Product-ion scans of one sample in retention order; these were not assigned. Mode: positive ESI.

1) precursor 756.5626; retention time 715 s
756.5612 <999>, 184.0751 <64>, 503.3433 <22>, 186.1203 <22>, 754.5299 <21>,
502.3339 <21>, 753.5782 <16>, 305.8688 <16>, 750.6721 <15>, 149.1360 <15>

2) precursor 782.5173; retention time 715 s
782.5202 <999>, 480.2726 <619>, 238.2538 <375>, 184.0736 <265>, 286.0674 <236>,
239.2574 <202>, 481.2675 <135>, 778.5563 <117>, 509.4587 <102>, 256.2665 <81>

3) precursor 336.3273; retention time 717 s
336.3260 <999>, 317.2965 <117>, 266.2926 <35>, 318.3066 <29>, 133.0874 <24>,
136.1158 <24>, 308.3272 <20>, 163.1249 <19>, 135.0871 <17>, 147.0968 <16>

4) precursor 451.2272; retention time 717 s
167.1063 <999>, 107.0826 <643>, 451.2257 <643>, 308.1402 <599>, 287.1869 <519>,
155.0096 <470>, 79.0553 <430>, 241.0428 <406>, 121.1007 <381>, 343.1053 <376>

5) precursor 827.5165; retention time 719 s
541.3386 <999>, 167.1077 <835>, 149.0956 <471>, 555.3552 <465>, 184.0743 <360>,
287.1864 <346>, 542.3399 <264>, 121.0996 <229>, 107.0833 <220>, 435.2753 <190>

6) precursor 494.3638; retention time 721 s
494.3670 <999>, 268.1689 <690>, 368.2226 <500>, 372.2599 <193>, 269.1702 <142>,
408.2523 <123>, 250.1220 <117>, 369.2233 <108>, 480.3604 <108>, 491.4281 <103>

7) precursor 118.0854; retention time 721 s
118.0856 <999>, 106.5185 <89>, 94.9416 <54>

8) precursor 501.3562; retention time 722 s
501.3579 <999>, 375.2871 <162>, 137.0590 <52>, 177.0936 <46>, 486.4409 <45>,
485.4364 <30>, 499.3559 <28>, 202.1228 <28>, 300.2982 <27>, 499.4985 <23>

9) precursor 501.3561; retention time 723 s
501.3549 <999>, 375.2878 <150>, 485.4380 <79>, 376.2909 <65>, 498.4337 <30>,
499.4920 <30>, 163.0751 <29>, 498.4930 <28>, 499.3576 <25>, 247.0873 <23>

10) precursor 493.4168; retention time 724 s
493.4175 <999>, 268.1713 <55>, 368.2250 <52>, 123.0906 <51>, 339.2451 <42>,
372.2542 <31>, 340.2502 <26>, 435.3410 <25>, 490.4442 <15>, 308.2008 <14>

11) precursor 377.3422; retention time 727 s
377.3438 <999>, 179.1448 <142>, 85.0989 <80>, 111.0412 <44>, 180.1453 <33>,
375.2121 <29>, 337.7988 <27>, 267.1839 <26>, 332.2549 <26>, 375.2549 <26>

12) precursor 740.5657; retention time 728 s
740.5637 <999>, 738.5447 <373>, 738.4754 <112>, 184.0737 <87>, 737.5542 <82>,
433.2291 <44>, 737.6167 <42>, 359.2429 <41>, 189.1558 <35>, 719.5393 <35>

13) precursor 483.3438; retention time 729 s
483.3462 <999>, 217.0492 <135>, 481.3636 <92>, 468.3211 <91>, 481.4089 <71>,
469.3300 <40>, 480.4142 <38>, 314.1552 <35>, 211.1593 <33>, 437.3343 <33>

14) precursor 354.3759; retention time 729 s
354.3761 <999>, 284.3001 <205>, 167.1301 <50>, 228.0406 <49>, 306.2904 <40>,
100.0410 <37>, 221.1609 <34>, 157.0990 <32>, 227.0217 <31>, 319.0952 <31>

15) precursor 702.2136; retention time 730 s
371.1014 <999>, 299.0645 <616>, 355.0699 <575>, 223.0658 <532>, 429.0898 <486>,
356.0728 <452>, 700.4968 <410>, 445.1260 <370>, 285.0116 <305>, 699.4838 <291>

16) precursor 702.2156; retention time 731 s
371.1045 <999>, 355.0688 <891>, 299.0645 <606>, 445.1268 <550>, 281.0497 <506>,
429.0894 <437>, 223.0650 <427>, 225.0411 <395>, 559.4719 <373>, 699.4873 <302>

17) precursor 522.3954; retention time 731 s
522.3973 <999>, 216.1396 <402>, 483.3489 <199>, 520.3808 <199>, 258.1860 <195>,
298.2130 <184>, 400.2881 <166>, 201.1167 <149>, 519.3983 <149>, 440.3267 <131>

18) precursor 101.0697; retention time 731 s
101.0706 <999>, 93.0022 <60>

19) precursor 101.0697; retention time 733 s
101.0689 <999>, 82.0735 <102>

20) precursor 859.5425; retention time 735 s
287.1871 <999>, 167.1059 <428>, 555.3597 <190>, 288.1909 <187>, 573.3596 <187>,
149.0978 <127>, 841.5259 <127>, 273.1726 <122>, 125.0944 <121>, 107.0830 <117>

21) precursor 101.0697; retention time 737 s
101.0699 <999>, 89.0047 <59>, 92.9467 <47>

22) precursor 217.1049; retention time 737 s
217.1031 <999>, 80.9472 <146>, 174.0966 <118>, 173.0851 <111>, 169.9538 <103>,
201.1119 <99>, 178.0562 <91>, 133.9350 <75>, 135.9263 <75>

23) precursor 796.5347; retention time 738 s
796.5343 <999>, 523.4730 <952>, 184.0739 <574>, 238.2527 <244>, 524.4713 <244>,
299.2711 <201>, 286.0621 <186>, 158.0820 <164>, 793.5922 <157>, 792.6031 <149>

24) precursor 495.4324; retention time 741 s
495.4320 <999>, 216.1393 <340>, 201.1159 <191>, 217.1430 <51>, 123.0915 <40>,
173.0827 <37>, 172.0770 <26>, 188.1072 <22>, 477.4246 <14>, 145.0897 <12>

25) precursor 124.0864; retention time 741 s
124.0865 <999>, 107.0631 <14>, 113.9571 <9>

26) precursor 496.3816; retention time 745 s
216.1395 <999>, 201.1158 <363>, 494.3704 <264>, 217.1437 <99>, 202.1192 <89>,
172.0790 <74>, 188.1101 <71>, 186.0918 <62>, 494.4301 <40>, 270.1864 <37>

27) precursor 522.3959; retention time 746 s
522.3959 <999>, 519.5211 <159>, 508.3798 <116>, 296.2007 <107>, 501.5175 <100>,
226.1219 <97>, 188.1068 <93>, 300.2301 <87>, 230.1551 <86>, 280.2638 <86>

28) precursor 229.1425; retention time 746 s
229.1402 <999>, 204.1012 <418>, 190.1183 <117>, 189.0856 <112>, 187.0860 <93>,
188.0686 <87>, 174.0901 <85>, 189.1364 <74>, 201.1287 <74>, 108.0012 <60>

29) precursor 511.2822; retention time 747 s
142.9384 <999>, 511.2851 <369>, 282.2831 <207>, 215.1313 <192>, 300.2921 <168>,
301.2878 <144>, 509.4942 <110>, 508.4197 <103>, 508.4833 <81>, 508.3705 <75>

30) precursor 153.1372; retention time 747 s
153.1353 <999>, 126.0626 <108>, 81.0667 <49>, 136.0840 <49>, 110.0596 <36>

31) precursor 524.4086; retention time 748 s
524.4098 <999>, 300.2345 <576>, 522.3995 <392>, 508.3807 <179>, 202.1214 <173>,
400.2802 <133>, 508.4769 <117>, 301.2389 <96>, 510.4851 <85>, 230.1478 <82>

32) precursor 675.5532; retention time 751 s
357.2790 <999>, 358.2807 <336>, 283.2635 <227>, 375.2880 <126>, 673.4754 <118>,
673.5282 <114>, 672.4626 <99>, 184.0722 <84>, 672.5087 <66>, 672.6347 <64>

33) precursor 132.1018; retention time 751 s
132.1002 <999>, 86.0941 <686>, 111.0207 <120>, 121.9669 <56>, 109.0180 <37>,
113.0149 <36>, 115.9606 <35>

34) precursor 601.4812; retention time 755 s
601.4808 <999>, 599.4703 <207>, 598.4523 <136>, 321.2384 <129>, 277.2200 <50>,
322.2475 <45>, 598.5605 <43>, 585.4931 <35>, 587.5174 <35>, 323.2541 <34>

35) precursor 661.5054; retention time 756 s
661.5037 <999>, 523.4753 <189>, 659.4779 <163>, 522.5204 <145>, 658.5172 <108>,
659.5334 <90>, 658.4504 <79>, 523.5364 <65>, 524.4738 <64>, 363.2514 <49>

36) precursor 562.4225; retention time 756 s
562.4280 <999>, 546.3954 <372>, 202.1234 <160>, 547.4008 <143>, 559.4692 <118>,
559.5088 <108>, 467.4033 <106>, 560.5270 <106>, 518.3650 <65>, 541.4734 <57>

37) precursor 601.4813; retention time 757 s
601.4791 <999>, 599.4631 <241>, 598.4476 <125>, 321.2407 <93>, 322.2452 <57>,
599.5500 <43>, 163.1125 <34>, 319.2281 <30>, 397.3332 <29>, 201.0651 <29>

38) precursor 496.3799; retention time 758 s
496.3778 <999>, 216.1397 <790>, 234.1500 <659>, 188.1081 <468>, 453.3338 <221>,
217.1421 <145>, 494.3631 <130>, 454.3361 <120>, 218.1199 <119>, 235.1554 <99>

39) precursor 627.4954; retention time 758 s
625.4793 <999>, 627.4985 <832>, 624.4670 <227>, 237.2239 <188>, 294.2400 <177>,
609.4844 <163>, 625.4169 <114>, 624.5496 <74>, 223.2068 <67>, 252.2301 <66>

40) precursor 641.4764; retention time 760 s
641.4783 <999>, 232.1339 <639>, 639.4566 <422>, 361.2397 <333>, 363.2512 <295>,
624.4393 <288>, 638.4843 <253>, 337.2347 <248>, 626.4376 <215>, 204.0995 <190>

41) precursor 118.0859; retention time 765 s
118.0846 <999>, 98.9464 <58>

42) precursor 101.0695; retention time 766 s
101.0698 <999>, 98.9976 <60>, 88.9993 <55>

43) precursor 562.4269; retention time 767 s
562.4254 <999>, 308.1296 <233>, 294.1123 <141>, 406.2381 <88>, 378.2055 <74>,
295.1204 <72>, 392.2234 <57>, 542.4905 <52>, 336.1580 <50>, 546.3896 <48>

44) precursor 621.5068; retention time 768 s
621.5101 <999>, 619.4969 <178>, 619.4497 <85>, 618.5042 <82>, 619.3983 <75>,
618.4232 <58>, 618.4647 <54>, 147.1187 <48>, 364.2529 <43>, 149.1343 <42>

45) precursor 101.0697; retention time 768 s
101.0692 <999>, 97.0108 <50>

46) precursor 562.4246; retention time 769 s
562.4268 <999>, 308.1301 <173>, 294.1132 <164>, 264.2708 <110>, 392.2260 <94>,
406.2363 <63>, 542.4957 <61>, 420.2542 <55>, 322.1447 <49>, 336.1606 <45>

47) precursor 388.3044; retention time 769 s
106.0639 <999>, 388.3090 <175>, 107.0684 <174>, 354.3129 <35>, 137.0576 <31>,
205.9942 <30>, 335.1310 <28>, 79.0530 <27>, 138.1355 <26>, 340.2513 <26>

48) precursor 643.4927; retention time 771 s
643.4952 <999>, 294.2446 <366>, 363.2507 <259>, 641.5193 <237>, 641.4764 <166>,
623.5042 <148>, 237.2239 <147>, 399.2902 <125>, 365.2649 <124>, 364.2535 <110>

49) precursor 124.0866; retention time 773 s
124.0867 <999>, 123.0907 <154>, 124.0391 <140>, 123.9635 <59>, 124.1141 <12>

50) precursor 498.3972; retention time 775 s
216.1387 <999>, 201.1167 <413>, 496.4091 <304>, 172.0745 <229>, 454.3323 <185>,
188.0398 <105>, 187.0370 <103>, 186.0981 <94>, 217.1445 <93>, 455.3296 <91>

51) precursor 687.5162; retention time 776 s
687.5158 <999>, 685.5106 <598>, 684.5258 <190>, 347.2606 <163>, 363.2560 <134>,
389.2701 <128>, 413.2396 <76>, 164.0080 <69>, 655.4647 <63>, 684.4639 <62>

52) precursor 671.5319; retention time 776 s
671.5237 <999>, 669.5038 <539>, 534.5223 <229>, 263.1642 <168>, 668.5125 <144>,
364.2496 <125>, 669.4100 <108>, 363.2098 <74>, 669.9705 <67>, 668.4037 <62>

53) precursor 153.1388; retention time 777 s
153.1386 <999>, 153.0976 <199>, 152.1178 <81>, 153.0663 <78>, 152.1032 <69>,
153.1170 <66>

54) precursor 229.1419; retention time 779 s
229.1437 <999>, 204.1050 <932>, 145.9503 <295>, 189.0788 <176>, 211.1304 <176>,
174.0883 <152>, 214.1141 <152>, 183.1010 <119>, 195.0722 <52>

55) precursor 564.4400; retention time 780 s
564.4406 <999>, 548.4113 <292>, 300.2901 <117>, 549.4104 <92>, 282.2788 <71>,
562.4249 <68>, 202.1220 <63>, 520.3779 <57>, 217.1463 <28>, 177.0540 <26>

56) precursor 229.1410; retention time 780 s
229.1413 <999>, 204.1042 <354>, 189.0805 <94>, 175.1014 <87>, 187.0959 <75>,
211.1264 <66>, 91.9769 <64>, 176.1171 <64>, 137.0950 <62>, 135.1001 <55>

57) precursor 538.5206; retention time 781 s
538.5228 <999>, 298.2743 <173>, 280.2659 <136>, 284.2932 <85>, 300.2885 <77>,
262.2571 <77>, 282.2786 <66>, 520.5145 <65>, 536.4144 <43>, 250.2534 <40>

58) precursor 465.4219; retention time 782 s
465.4207 <999>, 463.4041 <134>, 463.3524 <35>, 463.3098 <32>, 165.0920 <27>,
313.2805 <19>, 177.0908 <19>, 164.8981 <16>, 121.0644 <16>, 311.2568 <15>

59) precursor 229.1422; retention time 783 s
229.1431 <999>, 204.1021 <360>, 148.1150 <207>, 163.9642 <196>, 129.9723 <189>,
176.1124 <160>, 189.1227 <149>, 187.0993 <124>, 141.9858 <87>, 212.1257 <87>

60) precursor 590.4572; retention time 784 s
590.4576 <999>, 574.4294 <181>, 575.4349 <105>, 546.3943 <64>, 202.1232 <54>,
547.3998 <29>, 561.4214 <23>, 588.4371 <19>, 530.3966 <18>, 574.3655 <18>

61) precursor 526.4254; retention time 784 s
526.4249 <999>, 218.1548 <337>, 202.1234 <249>, 510.3981 <174>, 300.3011 <117>,
524.4020 <114>, 524.5103 <90>, 506.4872 <88>, 219.1570 <87>, 482.3714 <86>

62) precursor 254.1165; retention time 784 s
239.0932 <999>, 224.0686 <155>, 213.1107 <95>, 183.0731 <76>, 240.0905 <43>,
241.7476 <36>

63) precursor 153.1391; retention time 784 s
153.1406 <999>, 95.1124 <102>, 117.9571 <48>, 125.9595 <48>

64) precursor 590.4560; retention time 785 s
590.4556 <999>, 574.4240 <213>, 575.4286 <110>, 546.3939 <66>, 202.1224 <39>,
188.1062 <27>, 561.4210 <27>, 217.1454 <26>, 530.3998 <24>, 174.0901 <23>

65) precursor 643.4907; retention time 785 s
643.4916 <999>, 363.2504 <318>, 641.4948 <161>, 641.4545 <120>, 232.1330 <98>,
623.4914 <98>, 615.4656 <94>, 364.2566 <89>, 223.1302 <85>, 630.4890 <81>

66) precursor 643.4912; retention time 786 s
643.4897 <999>, 630.4848 <397>, 641.4731 <388>, 363.2510 <349>, 349.1690 <274>,
615.4670 <267>, 223.1343 <177>, 364.1935 <171>, 336.1588 <144>, 350.1690 <129>

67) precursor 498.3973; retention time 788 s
498.3947 <999>, 216.1380 <822>, 234.1497 <755>, 188.1070 <372>, 217.1396 <137>,
218.1196 <114>, 235.1535 <112>, 161.0983 <59>, 189.1232 <59>, 496.4305 <57>

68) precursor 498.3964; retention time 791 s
498.3945 <999>, 216.1394 <779>, 234.1503 <621>, 188.1057 <351>, 217.1420 <157>,
217.1245 <136>, 218.1183 <111>, 482.4064 <100>, 481.4060 <99>, 173.0881 <79>

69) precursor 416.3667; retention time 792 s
416.3678 <999>, 151.0766 <634>, 150.0684 <145>, 152.0800 <127>, 191.1084 <125>,
192.1092 <64>, 177.0904 <59>, 106.0666 <50>, 176.0830 <28>, 177.1324 <27>

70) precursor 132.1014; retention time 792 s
86.0950 <999>, 132.1018 <830>, 111.0207 <149>, 121.9654 <145>, 97.0069 <62>

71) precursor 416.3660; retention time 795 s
416.3663 <999>, 151.0758 <679>, 191.1086 <205>, 150.0665 <149>, 152.0800 <76>,
164.0797 <34>, 177.0891 <34>, 123.0805 <27>, 192.1121 <23>, 161.0610 <20>

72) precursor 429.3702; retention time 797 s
429.3726 <999>, 165.0919 <341>, 205.1185 <168>, 414.3480 <149>, 427.2831 <149>,
137.0973 <137>, 177.1638 <133>, 151.1459 <125>, 149.1334 <114>, 81.0684 <110>

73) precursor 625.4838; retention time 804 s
625.4834 <999>, 623.4568 <183>, 317.2133 <81>, 622.4689 <75>, 622.5169 <74>,
318.2147 <71>, 345.2379 <70>, 85.0266 <46>, 319.2311 <43>, 423.3682 <40>

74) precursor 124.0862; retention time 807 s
124.0859 <999>, 84.0441 <16>, 116.9724 <15>

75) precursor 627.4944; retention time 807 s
627.4937 <999>, 625.4847 <390>, 624.4609 <90>, 625.3901 <75>, 319.2237 <48>,
345.2384 <39>, 347.2593 <32>, 346.2466 <30>, 305.2439 <27>, 149.1031 <25>

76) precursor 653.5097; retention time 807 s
653.5101 <999>, 651.5021 <662>, 651.5824 <292>, 650.5400 <250>, 346.2492 <144>,
650.4851 <128>, 413.3552 <101>, 232.1353 <64>, 592.5250 <56>, 341.3501 <54>

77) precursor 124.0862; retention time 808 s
124.0870 <999>, 116.0954 <17>, 84.0437 <15>, 84.9440 <13>, 85.0605 <8>,
115.9613 <8>

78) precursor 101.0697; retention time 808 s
101.0695 <999>, 83.0827 <52>

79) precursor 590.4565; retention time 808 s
590.4561 <999>, 587.5472 <118>, 308.1289 <99>, 294.1125 <97>, 588.5513 <76>,
295.1180 <69>, 576.4407 <64>, 378.2072 <48>, 322.1428 <44>, 392.2212 <38>

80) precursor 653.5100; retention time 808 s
653.5087 <999>, 651.5012 <606>, 650.4858 <115>, 651.5855 <112>, 650.5213 <99>,
650.5564 <83>, 346.2516 <66>, 634.4874 <63>, 584.5013 <45>, 347.2560 <44>

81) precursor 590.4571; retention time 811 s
590.4557 <999>, 587.5453 <265>, 308.1284 <246>, 588.5475 <152>, 294.1127 <106>,
576.4424 <91>, 570.5269 <71>, 264.2706 <70>, 309.1366 <70>, 587.4764 <69>

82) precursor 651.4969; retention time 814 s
651.4990 <999>, 649.4791 <617>, 592.5248 <110>, 648.5430 <98>, 344.2429 <89>,
634.5084 <71>, 346.2500 <62>, 633.5016 <57>, 218.1658 <51>, 648.4805 <49>

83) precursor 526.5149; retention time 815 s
526.5162 <999>, 300.2898 <534>, 282.2766 <276>, 142.9387 <172>, 508.5069 <134>,
250.2548 <78>, 506.5007 <78>, 242.2478 <66>, 252.2704 <66>, 509.5113 <61>

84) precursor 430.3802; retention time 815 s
430.3791 <999>, 165.0914 <464>, 164.0829 <121>, 205.1213 <67>, 166.0958 <61>,
191.1079 <51>, 177.0891 <49>, 163.1123 <41>, 149.0957 <28>, 136.0876 <28>

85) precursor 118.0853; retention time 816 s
118.0848 <999>, 91.0026 <147>, 100.0749 <122>, 76.9301 <55>

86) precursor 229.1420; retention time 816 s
229.1403 <999>, 217.1125 <334>, 128.9674 <120>, 204.1024 <85>, 186.9789 <76>

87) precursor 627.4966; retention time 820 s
627.4967 <999>, 625.4794 <70>, 347.2586 <56>, 319.2237 <17>, 624.4482 <16>,
625.4015 <16>, 624.5127 <14>, 267.1325 <13>, 348.2573 <11>, 307.2595 <11>

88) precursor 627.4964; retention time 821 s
627.4976 <999>, 625.4868 <85>, 347.2586 <61>, 348.2669 <15>, 625.3968 <14>,
317.2075 <10>, 624.4636 <8>, 107.0826 <8>, 347.2268 <8>, 624.5195 <7>

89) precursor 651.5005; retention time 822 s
651.4941 <999>, 344.2392 <241>, 649.5682 <122>, 648.5089 <93>, 275.1644 <89>,
649.4689 <88>, 649.5024 <81>, 346.2495 <71>, 345.2325 <61>, 649.4294 <61>

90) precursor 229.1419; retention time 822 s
229.1398 <999>, 189.1394 <166>, 181.9761 <92>, 146.9542 <83>, 204.1014 <83>,
163.9531 <70>, 128.9617 <48>

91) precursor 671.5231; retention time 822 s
671.5264 <999>, 669.5062 <479>, 668.5027 <148>, 668.4604 <81>, 669.4221 <72>,
364.2565 <55>, 612.4568 <53>, 99.1166 <47>, 534.5120 <45>, 654.4679 <44>

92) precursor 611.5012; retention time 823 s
611.5021 <999>, 609.4875 <226>, 263.1650 <123>, 608.4124 <107>, 609.4200 <74>,
264.1693 <59>, 608.5469 <46>, 609.3594 <42>, 370.2390 <40>, 527.3162 <40>

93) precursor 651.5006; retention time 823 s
651.4991 <999>, 344.2289 <151>, 649.4371 <144>, 348.2598 <114>, 648.5006 <106>,
649.4852 <106>, 648.4509 <98>, 608.4312 <96>, 615.4684 <85>, 157.0201 <61>

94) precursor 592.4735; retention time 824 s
592.4727 <999>, 590.4758 <203>, 576.4383 <180>, 577.4464 <75>, 548.4152 <48>,
202.1248 <40>, 532.4186 <31>, 188.1110 <30>, 230.1561 <26>, 549.4110 <19>

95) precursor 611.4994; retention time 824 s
611.5006 <999>, 609.4886 <270>, 608.4208 <240>, 263.1647 <179>, 609.4135 <175>,
608.5629 <79>, 609.3325 <51>, 608.5988 <46>, 609.5632 <44>, 264.2675 <43>

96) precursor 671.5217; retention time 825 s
671.5222 <999>, 669.4976 <284>, 668.5126 <179>, 363.2493 <60>, 129.0508 <58>,
604.5334 <57>, 612.4514 <52>, 669.4215 <50>, 281.1411 <45>, 516.1259 <44>

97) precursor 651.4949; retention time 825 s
651.5013 <999>, 608.4222 <574>, 609.4196 <169>, 649.5632 <159>, 649.4965 <149>,
345.2425 <118>, 610.4287 <118>, 649.4299 <103>, 344.2372 <85>, 648.7756 <80>

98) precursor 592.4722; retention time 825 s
592.4736 <999>, 590.4772 <279>, 576.4423 <214>, 577.4458 <83>, 202.1240 <54>,
548.4131 <38>, 549.4133 <23>, 589.4778 <20>, 174.0913 <19>, 188.1058 <16>

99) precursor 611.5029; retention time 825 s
611.5026 <999>, 608.4233 <773>, 609.4299 <289>, 609.4849 <213>, 263.1625 <116>,
608.5680 <74>, 370.2340 <68>, 608.5113 <65>, 175.1539 <38>, 609.5724 <30>

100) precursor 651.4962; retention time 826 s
651.4966 <999>, 608.4197 <910>, 609.4241 <614>, 344.2376 <186>, 648.4547 <112>,
649.4489 <103>, 649.5225 <103>, 648.5475 <82>, 301.2194 <74>, 346.2555 <70>

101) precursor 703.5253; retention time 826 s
703.5250 <999>, 701.5392 <175>, 184.0725 <164>, 616.4846 <91>, 347.2563 <69>,
435.2976 <68>, 600.4963 <63>, 124.9991 <60>, 348.2556 <53>, 700.5706 <50>

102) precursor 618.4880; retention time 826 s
618.4913 <999>, 602.4662 <227>, 615.5840 <144>, 202.1177 <83>, 615.4616 <70>,
603.4639 <69>, 203.1283 <65>, 292.3014 <53>, 616.5811 <53>, 362.2449 <48>

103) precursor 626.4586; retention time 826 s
216.1388 <999>, 626.4609 <426>, 201.1159 <343>, 217.1448 <297>, 409.3130 <173>,
319.2251 <159>, 202.1231 <151>, 366.2055 <113>, 623.4761 <82>, 347.2581 <73>

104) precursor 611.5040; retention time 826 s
611.5027 <999>, 608.4216 <850>, 609.4246 <411>, 609.4879 <187>, 263.1631 <42>,
329.2445 <36>, 95.0844 <27>, 471.3818 <24>, 370.2358 <23>, 263.2510 <23>

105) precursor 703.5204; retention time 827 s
703.5258 <999>, 184.0723 <200>, 435.2874 <121>, 701.5162 <107>, 700.4991 <105>,
701.5809 <91>, 701.5461 <71>, 616.4958 <69>, 137.0577 <50>, 701.4669 <46>

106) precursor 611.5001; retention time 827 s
608.4211 <999>, 611.5012 <985>, 609.4238 <362>, 609.4841 <138>, 608.5557 <43>,
204.1040 <39>, 263.1618 <31>, 282.2554 <28>, 608.5026 <23>, 471.3874 <21>

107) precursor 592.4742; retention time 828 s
592.4754 <999>, 590.4742 <368>, 576.4408 <357>, 577.4445 <97>, 202.1234 <82>,
548.4163 <64>, 549.4112 <46>, 578.4593 <41>, 188.1031 <37>, 217.1483 <36>

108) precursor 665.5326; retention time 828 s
665.5333 <999>, 662.5225 <71>, 663.5603 <33>, 353.2662 <32>, 246.1520 <27>,
663.4719 <26>, 247.1534 <24>, 663.4388 <22>, 263.2334 <21>, 606.4943 <20>

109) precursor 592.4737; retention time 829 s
592.4721 <999>, 590.4769 <464>, 576.4426 <315>, 577.4451 <156>, 589.4578 <64>,
590.5533 <56>, 548.4091 <52>, 203.1288 <50>, 202.1220 <45>, 550.4266 <43>

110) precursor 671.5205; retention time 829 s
671.5206 <999>, 669.5075 <238>, 606.5504 <67>, 668.5314 <59>, 90.0552 <34>,
384.2627 <34>, 241.0858 <31>, 431.1084 <31>, 137.0656 <31>, 361.2516 <31>

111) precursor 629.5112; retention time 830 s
629.5117 <999>, 216.1392 <409>, 627.4949 <359>, 560.4982 <262>, 201.1152 <203>,
626.4617 <201>, 217.1463 <191>, 626.5751 <115>, 561.5045 <84>, 202.1246 <63>

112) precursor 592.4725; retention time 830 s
592.4744 <999>, 590.4749 <496>, 576.4399 <309>, 577.4454 <157>, 202.1228 <81>,
217.1469 <73>, 548.4095 <49>, 578.4459 <43>, 590.5529 <42>, 589.5011 <40>

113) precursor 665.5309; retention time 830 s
665.5357 <999>, 662.5556 <83>, 663.5086 <61>, 662.5131 <59>, 663.4573 <58>,
631.4719 <55>, 663.5782 <52>, 232.1341 <35>, 101.0685 <34>, 576.4386 <29>

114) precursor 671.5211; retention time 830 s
671.5247 <999>, 669.5117 <237>, 668.5292 <103>, 668.5548 <89>, 560.4943 <68>,
267.1392 <62>, 606.5480 <49>, 149.1306 <42>, 668.4553 <41>, 387.2502 <36>

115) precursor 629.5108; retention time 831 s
629.5125 <999>, 627.5006 <439>, 560.4989 <384>, 216.1387 <263>, 217.1436 <139>,
321.2430 <111>, 561.5070 <102>, 201.1155 <92>, 626.4748 <91>, 626.5721 <72>

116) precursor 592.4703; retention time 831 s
592.4732 <999>, 576.4402 <340>, 590.4756 <306>, 577.4466 <159>, 202.1238 <91>,
548.4073 <47>, 549.4113 <44>, 578.4388 <37>, 589.4739 <36>, 590.3972 <35>

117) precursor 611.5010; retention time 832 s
611.5007 <999>, 608.4224 <155>, 609.4872 <97>, 609.4208 <86>, 471.3817 <31>,
263.1656 <28>, 511.4081 <24>, 608.5407 <18>, 609.3494 <9>, 309.2813 <8>

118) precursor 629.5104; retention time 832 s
629.5122 <999>, 560.5021 <352>, 627.4960 <290>, 561.5041 <128>, 216.1389 <110>,
626.4677 <96>, 321.2408 <68>, 626.5632 <61>, 201.1150 <54>, 202.1212 <40>

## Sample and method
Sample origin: Mus musculus
Acquired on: maXis
Study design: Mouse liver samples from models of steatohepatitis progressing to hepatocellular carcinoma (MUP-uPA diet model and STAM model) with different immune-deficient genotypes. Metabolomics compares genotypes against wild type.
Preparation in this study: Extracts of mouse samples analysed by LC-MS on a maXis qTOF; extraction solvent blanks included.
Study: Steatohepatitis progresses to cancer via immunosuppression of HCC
